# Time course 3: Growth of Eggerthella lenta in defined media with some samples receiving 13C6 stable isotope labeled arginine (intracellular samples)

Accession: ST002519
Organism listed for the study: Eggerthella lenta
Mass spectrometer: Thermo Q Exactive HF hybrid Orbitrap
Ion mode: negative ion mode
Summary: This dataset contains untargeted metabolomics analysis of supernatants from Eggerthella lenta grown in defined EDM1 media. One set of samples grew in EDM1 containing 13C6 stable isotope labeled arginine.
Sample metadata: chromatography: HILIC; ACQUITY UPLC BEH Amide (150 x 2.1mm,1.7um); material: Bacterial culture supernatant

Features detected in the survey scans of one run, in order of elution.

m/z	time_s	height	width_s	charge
249.8923	212	8.2e3	7	-
420.8692	212	7.3e3	7	-
273.9021	212	7.3e3	4	-
113.0245	212	9.5e3	15	-
101.9242	212	9.4e3	5	-
291.1607	212	8.5e3	11	-
339.2003	212	8.0e3	11	-
311.8573	213	8.9e3	9	-
355.8209	213	8.8e3	16	-
328.8022	213	7.7e3	7	-
191.9284	214	1.2e4	16	-
212.1347	215	1.4e4	5	-
296.8922	215	1.0e4	17	-
196.8773	215	7.0e3	4	-
140.9861	215	5.7e4	11	-
128.8782	215	1.0e4	9	-
119.0250	215	9.4e3	14	-
227.8945	215	9.1e3	8	-
110.0248	215	8.0e3	5	-
295.8314	215	7.9e3	10	-
135.0107	216	5.8e4	22	-
124.9550	216	3.5e4	85	-
118.9327	216	1.2e4	35	-
245.9026	216	9.9e3	34	-
146.9699	216	9.7e3	5	-
372.8084	216	8.4e3	12	-
106.9865	216	7.4e3	5	-
92.9290	217	1.4e4	6	-
114.9899	217	9.5e3	15	-
127.8702	217	7.9e3	5	-
249.8490	218	1.3e4	34	-
300.9201	218	9.8e3	24	-
246.8955	218	9.7e3	11	-
233.8821	218	8.0e3	10	-
241.8489	218	7.9e3	5	-
250.9202	218	7.7e3	10	-
91.0200	218	4.9e4	3	-
201.9062	218	4.3e4	72	-
115.9441	218	3.7e4	5	-
144.9556	218	1.9e4	13	-
100.9525	218	1.8e4	13	-
231.9981	218	1.2e4	77	-
201.9833	218	1.1e4	8	-
146.0247	218	1.0e4	24	-
135.9024	218	1.0e4	16	-
106.0096	218	1.0e4	12	-
265.8862	218	9.8e3	26	-
273.8914	218	9.7e3	27	-
265.9203	218	7.9e3	6	-
174.9300	218	7.5e3	7	-
229.9011	219	5.7e4	159	-
352.8815	219	1.9e4	99	-
202.9980	219	1.2e4	13	-
148.9702	219	1.1e4	17	-
309.0466	219	9.9e3	9	-
215.0100	219	9.1e3	7	-
281.9500	219	8.5e3	8	-
158.8468	219	8.2e3	7	-
206.1552	219	8.1e3	14	-
294.1796	220	1.0e4	119	-
143.0351	220	1.0e4	7	-
172.8426	220	7.6e3	5	-
146.9063	220	7.5e3	20	-
90.9869	221	3.1e4	9	-
108.0455	221	1.2e4	8	-
190.9671	221	1.1e4	12	-
369.8714	221	7.4e3	5	-
217.9010	222	9.0e3	6	-
178.9035	223	1.4e4	27	-
223.8396	223	1.4e4	98	-
156.0304	223	1.2e4	25	-
121.0043	223	1.2e4	30	-
156.8658	223	1.1e4	11	-
168.0303	223	1.1e4	37	-
273.9025	223	8.9e3	7	-
74.0248	224	9.5e3	11	-
192.9109	224	9.2e3	17	-
112.0517	224	8.9e3	7	-
140.9861	224	5.4e4	3	-
253.8269	224	4.0e4	93	-
113.0081	224	2.7e4	4	-
146.9705	224	9.3e3	10	-
207.0512	224	9.1e3	9	-
115.0037	224	9.1e3	12	-
187.9289	224	8.8e3	19	-
82.9720	224	8.7e3	22	-
64.4554	224	8.6e3	51	-
174.8873	224	8.3e3	6	-
469.7818	224	8.0e3	8	-
331.9327	224	7.5e3	4	-
301.8634	225	2.4e4	8	-
126.0309	225	2.1e4	8	-
235.9201	225	1.7e4	10	-
115.9159	225	1.7e4	16	-
157.9313	225	1.3e4	19	-
212.0635	225	1.3e4	11	-
273.8914	225	1.2e4	31	-
237.9161	225	1.2e4	10	-
362.7797	225	1.2e4	90	-
184.9154	225	1.1e4	49	-
